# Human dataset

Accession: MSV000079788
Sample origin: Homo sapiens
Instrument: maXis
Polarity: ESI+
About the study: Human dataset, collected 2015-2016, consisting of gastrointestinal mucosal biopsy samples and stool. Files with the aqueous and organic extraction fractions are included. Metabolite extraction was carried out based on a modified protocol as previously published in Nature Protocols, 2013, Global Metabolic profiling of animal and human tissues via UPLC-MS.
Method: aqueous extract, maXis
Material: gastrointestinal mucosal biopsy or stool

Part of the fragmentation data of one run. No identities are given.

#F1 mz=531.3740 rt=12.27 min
mz_values <- c(117.095, 121.106, 133.085, 144.072, 153.097, 171.031, 177.136, 247.044, 278.197, 289.165, 333.192, 334.020, 334.193, 337.199, 380.234, 399.272, 429.288, 439.380, 454.105, 486.939, 514.897, 531.376)
intensity_values <- c(101, 101, 114, 103, 103, 106, 91, 103, 95, 137, 97, 94, 129, 91, 118, 111, 92, 101, 98, 111, 123, 999)

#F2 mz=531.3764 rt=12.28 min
mz_values <- c(105.071, 117.092, 131.082, 131.105, 177.113, 184.071, 194.981, 280.090, 333.197, 361.260, 375.251, 391.233, 420.289, 426.760, 429.660, 462.823, 487.282, 487.379, 502.730, 506.338, 529.406, 531.375)
intensity_values <- c(75, 112, 75, 78, 71, 79, 79, 79, 166, 83, 86, 79, 91, 97, 83, 74, 87, 86, 79, 75, 87, 999)

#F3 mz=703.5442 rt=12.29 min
mz_values <- c(132.102, 140.024, 141.971, 163.146, 166.107, 177.121, 184.076, 212.048, 249.231, 299.866, 307.190, 328.842, 335.119, 338.193, 359.185, 395.237, 447.720, 463.820, 643.476, 700.506, 701.114, 703.543)
intensity_values <- c(33, 33, 34, 33, 35, 37, 113, 61, 33, 34, 33, 38, 34, 46, 34, 36, 33, 37, 36, 37, 36, 999)

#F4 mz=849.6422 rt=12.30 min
mz_values <- c(214.222, 256.158, 274.073, 292.957, 347.232, 349.231, 356.028, 359.126, 391.741, 411.252, 441.347, 512.315, 520.271, 521.266, 524.280, 582.807, 594.270, 607.994, 711.568, 812.336, 820.634, 849.645)
intensity_values <- c(19, 20, 23, 26, 19, 20, 21, 22, 19, 20, 26, 21, 22, 23, 19, 20, 20, 24, 19, 23, 22, 999)

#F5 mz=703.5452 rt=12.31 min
mz_values <- c(184.078, 201.994, 210.105, 212.050, 243.060, 264.170, 284.814, 307.097, 322.990, 336.190, 338.196, 374.229, 374.886, 377.234, 380.279, 394.823, 395.867, 399.927, 400.854, 405.247, 700.492, 703.544)
intensity_values <- c(52, 31, 30, 27, 29, 27, 42, 31, 30, 27, 30, 28, 29, 28, 38, 28, 28, 28, 30, 27, 29, 999)

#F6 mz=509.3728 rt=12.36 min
mz_values <- c(149.025, 171.003, 171.110, 177.119, 177.175, 217.890, 240.949, 247.175, 254.945, 257.203, 288.948, 289.170, 312.772, 347.223, 354.203, 361.736, 371.251, 379.297, 455.348, 457.332, 468.060, 509.372)
intensity_values <- c(151, 124, 122, 240, 155, 122, 138, 178, 131, 144, 122, 193, 142, 138, 142, 158, 138, 122, 124, 122, 169, 999)

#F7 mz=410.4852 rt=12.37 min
mz_values <- c(132.111, 159.123, 172.121, 173.020, 173.100, 182.037, 184.083, 185.096, 196.022, 206.074, 214.257, 215.068, 233.242, 242.294, 257.947, 263.122, 278.147, 301.143, 327.236, 401.096, 408.280, 410.486)
intensity_values <- c(99, 113, 96, 116, 106, 97, 122, 102, 96, 108, 195, 96, 108, 241, 127, 96, 104, 123, 153, 108, 116, 999)

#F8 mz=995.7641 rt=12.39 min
mz_values <- c(113.138, 117.099, 133.096, 151.018, 184.894, 252.884, 253.150, 265.185, 325.248, 342.779, 372.232, 450.828, 463.365, 549.810, 580.208, 622.047, 679.720, 766.516, 773.892, 774.074, 882.832, 995.764)
intensity_values <- c(52, 57, 52, 52, 59, 71, 51, 66, 60, 55, 68, 57, 66, 62, 55, 67, 58, 54, 54, 53, 57, 999)

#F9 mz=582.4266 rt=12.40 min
mz_values <- c(101.999, 105.075, 117.097, 136.087, 171.007, 184.900, 251.130, 268.940, 276.926, 301.159, 321.014, 339.790, 361.001, 375.210, 393.214, 393.978, 433.257, 459.164, 512.209, 558.105, 561.388, 582.426)
intensity_values <- c(164, 141, 106, 144, 117, 171, 108, 110, 130, 151, 112, 130, 106, 175, 133, 115, 191, 132, 130, 117, 112, 999)

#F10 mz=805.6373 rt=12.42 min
mz_values <- c(151.016, 184.085, 184.900, 197.230, 258.259, 259.977, 271.113, 305.255, 330.324, 342.207, 343.215, 380.324, 383.922, 469.808, 533.960, 605.313, 605.577, 677.996, 699.906, 716.022, 753.843, 805.638)
intensity_values <- c(26, 27, 27, 29, 23, 25, 25, 24, 23, 32, 27, 29, 23, 37, 26, 26, 25, 32, 34, 25, 31, 999)

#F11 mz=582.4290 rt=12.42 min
mz_values <- c(125.051, 177.118, 243.082, 288.039, 289.170, 299.159, 333.201, 366.154, 373.228, 393.232, 399.292, 428.200, 431.228, 442.429, 466.707, 515.365, 543.492, 557.868, 558.039, 579.373, 580.372, 582.428)
intensity_values <- c(107, 220, 101, 105, 108, 108, 136, 100, 98, 101, 112, 101, 98, 100, 107, 122, 101, 98, 141, 122, 169, 999)

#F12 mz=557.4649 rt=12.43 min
mz_values <- c(123.123, 142.946, 162.021, 162.915, 190.914, 212.078, 251.963, 282.964, 285.219, 289.173, 301.155, 359.716, 424.379, 427.168, 458.349, 467.684, 473.326, 474.270, 492.780, 532.399, 536.420, 557.462)
intensity_values <- c(108, 84, 93, 84, 92, 88, 81, 82, 87, 88, 87, 84, 87, 92, 113, 85, 85, 82, 96, 95, 127, 999)
